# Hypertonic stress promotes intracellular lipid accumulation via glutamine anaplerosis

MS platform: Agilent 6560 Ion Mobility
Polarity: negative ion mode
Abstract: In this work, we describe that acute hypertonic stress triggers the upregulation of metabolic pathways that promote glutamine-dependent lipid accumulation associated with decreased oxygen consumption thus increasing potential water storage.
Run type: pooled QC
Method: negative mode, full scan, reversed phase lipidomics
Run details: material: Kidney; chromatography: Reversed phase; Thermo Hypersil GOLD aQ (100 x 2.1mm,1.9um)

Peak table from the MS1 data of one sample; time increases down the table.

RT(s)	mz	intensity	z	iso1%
622	289.007	1.4e4	-	-
622	257.003	1.1e4	-	-
622	629.031	1.1e4	-	-
622	212.998	8.3e3	-	-
623	455.015	1.6e4	-	-
623	445.016	1.2e4	-	-
623	251.003	1.0e4	-	-
623	538.491	9.7e3	-	-
623	305.020	9.7e3	-	-
623	855.050	8.7e3	-	-
624	309.000	1.8e4	-	-
624	605.030	1.1e4	-	-
624	721.040	9.5e3	-	-
624	222.999	9.3e3	-	-
624	915.056	7.8e3	-	-
625	369.002	1.4e4	-	-
625	262.994	1.2e4	-	-
625	297.002	1.2e4	-	-
625	230.987	1.0e4	-	-
625	231.004	1.0e4	-	-
625	263.010	9.5e3	-	-
625	743.041	9.4e3	-	-
626	387.017	1.3e4	-	-
626	279.003	1.0e4	-	-
626	677.034	1.0e4	-	-
626	271.017	8.1e3	-	-
627	304.998	1.2e4	-	-
627	531.022	1.2e4	-	-
627	583.028	1.1e4	-	-
627	521.492	1.1e4	-	-
627	725.040	1.0e4	-	-
627	653.035	1.0e4	-	-
627	270.998	8.8e3	-	-
628	259.001	1.8e4	-	-
628	355.013	1.5e4	-	-
628	391.007	1.4e4	-	-
628	798.527	1.2e4	-	-
628	579.027	1.2e4	-	-
628	493.021	1.2e4	-	-
628	527.023	1.1e4	-	-
628	337.007	1.1e4	-	-
628	673.036	1.1e4	-	-
628	292.999	1.1e4	-	-
628	220.985	9.4e3	-	-
629	905.517	2.5e4	1	59
629	467.016	1.2e4	-	-
629	365.012	1.2e4	-	-
629	377.007	1.0e4	-	-
629	218.988	1.0e4	-	-
629	315.007	1.0e4	-	-
629	265.009	8.3e3	-	-
630	720.481	2.2e4	1	47
630	782.532	1.2e4	1	58
630	762.509	9.3e3	-	-
631	363.327	1.4e4	-	-
633	335.005	1.2e4	-	-
633	453.015	1.1e4	-	-
633	822.580	8.2e3	-	-
635	341.005	2.1e4	-	-
635	273.010	1.2e4	-	-
636	409.010	1.0e4	-	-
637	678.471	1.1e4	-	-
637	666.509	8.6e3	-	-
638	734.481	1.4e4	-	-
638	413.013	1.2e4	-	-
638	738.506	8.7e3	1	60
639	607.031	1.0e4	-	-
639	805.488	9.9e3	1	60
639	315.004	8.9e3	-	-
641	764.522	9.1e3	-	-
642	564.403	2.3e4	1	38
642	680.414	9.3e3	-	-
642	917.539	9.1e3	-	-
643	331.004	1.3e4	-	-
643	650.404	1.3e4	-	-
643	845.586	1.2e4	-	-
643	325.002	1.1e4	-	-
643	254.996	1.1e4	-	-
643	296.996	9.9e3	-	-
644	226.997	1.6e4	-	-
644	369.005	1.3e4	-	-
644	305.009	1.0e4	-	-
644	791.045	9.3e3	-	-
644	523.024	9.0e3	-	-
645	383.012	1.5e4	-	-
645	421.013	1.3e4	-	-
645	509.022	1.2e4	-	-
645	555.024	1.0e4	-	-
645	393.011	1.0e4	-	-
646	513.021	1.1e4	-	-
646	180.990	1.1e4	-	-
646	859.051	8.6e3	-	-
647	291.006	1.9e4	-	-
647	405.014	1.6e4	-	-
647	269.001	1.6e4	-	-
647	473.015	1.2e4	-	-
647	531.022	1.1e4	-	-
647	375.006	1.1e4	-	-
647	267.000	1.0e4	-	-
647	218.988	8.1e3	-	-
